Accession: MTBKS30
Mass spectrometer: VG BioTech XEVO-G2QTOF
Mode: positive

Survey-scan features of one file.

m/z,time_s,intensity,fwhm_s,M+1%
604.257,268,5.3e2,2,-
450.114,268,4.2e2,1,-
449.102,268,9.8e2,1,-
535.109,268,9.8e2,2,36
369.118,268,4.4e2,3,-
689.226,268,3.6e2,1,-
834.263,269,4.3e2,1,-
435.115,269,8.4e2,1,-
499.202,269,6.5e2,1,-
130.965,269,5.0e2,2,-
416.257,269,4.4e2,1,-
678.244,269,4.0e2,2,-
678.238,269,4.0e2,1,-
207.065,269,6.8e2,3,-
636.239,269,3.9e2,1,-
631.213,270,8.4e2,1,-
173.132,270,3.6e2,1,-
435.121,270,1.1e3,1,-
111.020,270,6.1e2,4,-
660.230,271,5.3e2,1,45
1018.396,271,5.8e2,1,-
638.239,271,4.1e2,1,-
414.248,271,3.7e2,3,-
410.156,271,5.4e2,1,-
660.257,271,5.4e2,1,25
372.205,271,4.5e2,1,-
393.194,271,4.2e2,0,-
207.062,271,3.7e2,1,-
173.130,271,8.6e2,1,19
163.147,271,6.6e2,3,-
1020.413,271,4.6e2,1,-
632.201,271,3.8e2,1,-
651.225,272,4.6e2,2,-
678.242,272,3.6e2,1,-
173.132,272,1.0e3,2,-
410.166,272,7.5e2,2,-
741.407,272,5.8e2,1,43
369.121,272,5.5e2,2,-
660.247,272,5.2e2,2,-
411.158,272,4.6e2,1,-
625.170,272,4.1e2,1,-
424.118,272,4.0e2,3,-
450.110,272,4.0e2,2,-
135.080,272,7.3e2,2,-
625.158,272,5.5e2,2,-
638.247,272,6.4e2,2,-
672.210,272,5.9e2,2,-
393.189,272,5.6e2,1,-
212.171,272,4.3e2,1,-
411.166,272,6.6e2,2,-
758.193,272,3.8e2,1,-
373.226,272,4.6e2,1,-
1019.419,272,8.5e2,2,-
509.182,272,3.6e2,1,-
210.156,272,9.4e2,3,-
175.147,273,6.0e2,2,-
631.210,273,4.0e2,1,-
207.136,273,3.8e2,3,-
193.154,273,7.4e2,1,19
690.212,273,6.1e2,1,-
135.116,273,6.0e2,3,-
373.219,273,4.7e2,2,35
465.136,273,4.2e2,1,-
757.205,273,6.4e2,2,-
372.212,273,3.8e2,1,-
629.145,273,6.6e2,1,38
193.158,273,1.0e3,2,14
690.237,273,3.6e2,2,-
757.192,273,5.2e2,2,-
818.240,273,4.1e2,1,58
818.209,274,4.2e2,2,-
207.064,274,5.5e2,1,-
637.245,274,5.3e2,1,-
416.249,274,3.8e2,1,-
159.063,274,3.9e2,3,-
629.154,274,5.4e2,1,-
650.238,275,4.1e2,1,-
690.225,275,3.7e2,1,-
302.073,275,3.6e2,1,-
535.110,275,1.0e3,3,33
545.201,275,3.9e2,2,-
705.233,275,7.6e2,2,-
817.224,275,1.0e3,1,-
409.155,275,3.8e2,1,-
265.180,275,4.7e2,2,-
465.143,275,7.5e2,1,-
433.120,275,6.4e2,1,-
128.949,275,3.6e2,1,-
650.227,275,7.5e2,3,-
466.127,275,4.3e2,1,-
706.229,275,3.9e2,1,-
535.119,275,8.1e2,2,-
163.040,276,4.0e2,0,-
650.210,276,6.8e2,1,-
369.131,276,3.7e2,2,-
159.066,276,5.0e2,1,-
301.072,276,1.1e3,1,-
369.118,276,8.3e2,2,-
608.289,276,5.4e2,3,-
433.107,276,4.9e2,1,-
130.967,276,4.3e2,1,-
158.958,276,6.2e2,1,-
648.202,277,6.7e2,1,-
465.129,277,4.8e2,1,-
449.104,277,6.8e2,2,25
130.964,277,3.9e2,1,-
369.123,277,4.3e2,1,-
163.038,277,4.0e2,3,-
301.069,277,4.2e2,1,-
207.065,278,8.3e2,4,-
678.255,278,4.5e2,1,-
119.085,278,7.1e2,1,-
694.221,278,4.2e2,1,-
629.144,278,4.6e2,1,41
207.068,278,4.4e2,1,-
651.231,279,4.9e2,1,31
450.116,279,3.9e2,1,-
119.086,279,6.8e2,1,-
112.018,279,4.0e2,1,-
565.121,279,6.2e2,2,-
1016.363,279,5.7e2,1,-
629.151,279,4.9e2,3,-
423.109,279,6.1e2,1,-
1016.341,279,3.6e2,2,-
605.267,280,5.4e2,1,48
629.158,280,3.9e2,1,-
644.258,280,3.8e2,1,-
130.966,280,3.7e2,5,-
1088.411,280,5.3e2,2,-
707.297,280,5.9e2,3,-
604.245,280,4.7e2,1,-
458.206,280,7.0e2,2,-
1128.488,280,4.3e2,3,-
169.978,280,3.9e2,2,-
616.160,281,7.9e2,1,-
707.285,281,5.6e2,2,39
650.234,281,5.2e2,3,-
163.037,281,4.8e2,3,-
650.211,281,6.5e2,2,-
535.208,281,5.1e2,3,-
590.275,281,3.8e2,2,-
99.080,282,4.0e2,3,-
617.183,282,5.4e2,2,-
369.115,283,5.9e2,3,-
207.064,283,1.0e3,2,-
646.272,283,6.3e2,2,-
173.153,283,6.3e2,3,-
664.279,283,3.9e2,3,37
646.261,283,4.3e2,1,49
163.042,283,4.6e2,1,-
664.291,283,3.9e2,3,-
527.192,283,5.3e2,4,-
644.159,283,4.6e2,2,-
802.228,283,4.0e2,2,-
545.209,284,6.3e2,2,31
648.280,284,5.5e2,3,35
630.204,284,9.4e2,3,-
801.237,284,8.6e2,1,26
692.241,284,4.6e2,2,-
625.161,284,4.5e2,1,-
646.277,284,4.6e2,1,28
241.205,284,4.3e2,2,-
133.101,284,4.1e2,2,-
620.254,284,7.9e2,2,40
175.149,284,3.7e2,2,-
495.164,284,3.6e2,0,-
634.239,284,4.1e2,2,-
630.276,284,3.8e2,1,52
439.197,284,9.4e2,3,28
801.225,285,8.0e2,1,-
616.161,285,7.1e2,1,-
509.190,285,5.3e2,1,-
705.246,285,3.6e2,1,-
707.289,285,9.1e2,2,-
133.103,285,5.0e2,1,-
509.181,285,3.9e2,1,-
644.181,285,3.8e2,1,-
646.258,285,3.6e2,1,-
463.125,285,4.0e2,2,-
449.107,286,6.1e2,4,-
616.171,286,4.8e2,1,-
708.291,286,4.0e2,2,-
458.209,286,5.5e2,2,-
169.977,286,4.0e2,2,-
614.154,286,9.5e2,2,-
707.298,286,8.6e2,1,-
633.225,286,7.4e2,1,65
634.232,286,7.2e2,1,-
133.101,286,4.4e2,1,-
651.225,286,6.6e2,3,28
130.967,287,4.0e2,2,-
663.257,287,7.6e2,1,-
819.297,287,6.2e2,2,-
560.394,287,3.9e2,2,-
818.269,287,1.1e3,2,-
664.246,287,6.1e2,1,-
634.233,287,6.9e2,1,-
761.258,288,5.4e2,2,-
651.200,288,5.0e2,1,-
664.262,288,5.6e2,1,-
